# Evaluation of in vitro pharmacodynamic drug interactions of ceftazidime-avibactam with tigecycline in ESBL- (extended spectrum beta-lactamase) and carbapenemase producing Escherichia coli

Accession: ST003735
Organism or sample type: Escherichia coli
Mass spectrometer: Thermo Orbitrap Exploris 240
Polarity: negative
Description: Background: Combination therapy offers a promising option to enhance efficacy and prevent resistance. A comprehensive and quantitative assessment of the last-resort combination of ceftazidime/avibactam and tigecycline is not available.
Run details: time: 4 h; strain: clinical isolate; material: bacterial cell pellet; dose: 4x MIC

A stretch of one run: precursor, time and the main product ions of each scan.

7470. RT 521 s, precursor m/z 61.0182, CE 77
M/Z;Intensity
47.9217;0.5
61.0182;100.0

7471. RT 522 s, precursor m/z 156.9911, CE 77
M/Z;Intensity
59.0140;100.0

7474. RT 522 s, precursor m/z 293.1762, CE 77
M/Z;Intensity
71.0140;13.6
82.8765;8.9
108.1198;8.9
192.1163;14.6
220.1469;71.6
221.1547;100.0
232.0129;8.6
236.1061;65.8

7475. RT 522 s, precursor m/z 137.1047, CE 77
M/Z;Intensity
75.0321;5.3
93.0354;5.9
93.0461;6.0
99.9262;30.9
137.1046;100.0

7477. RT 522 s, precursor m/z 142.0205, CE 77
M/Z;Intensity
40.5302;19.7
50.3671;18.8
59.0140;51.6
60.0173;100.0
78.6556;19.3
89.1779;19.0

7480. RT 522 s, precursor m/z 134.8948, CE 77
M/Z;Intensity
59.0488;0.9
99.9260;13.9
103.8870;0.8
134.8949;100.0

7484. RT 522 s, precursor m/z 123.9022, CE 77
M/Z;Intensity
47.2160;7.5
54.5436;7.7
69.8794;6.8
75.2337;7.1
84.9569;6.5
123.9024;100.0

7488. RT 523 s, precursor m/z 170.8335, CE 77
M/Z;Intensity
62.5967;1.7
72.2828;1.8
170.8336;100.0

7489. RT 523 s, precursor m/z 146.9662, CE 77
M/Z;Intensity
45.9935;3.0
61.9885;100.0

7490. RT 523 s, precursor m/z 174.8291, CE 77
M/Z;Intensity
40.9386;9.1
47.7335;7.8
48.3568;8.4
50.1304;7.4
56.4293;6.9
76.1833;7.3
90.6245;7.6
94.9377;9.7
174.8290;100.0

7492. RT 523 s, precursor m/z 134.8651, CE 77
M/Z;Intensity
92.0255;5.7
99.9260;45.7
130.1213;3.6
134.8659;100.0

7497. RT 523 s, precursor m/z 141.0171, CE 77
M/Z;Intensity
59.0140;100.0
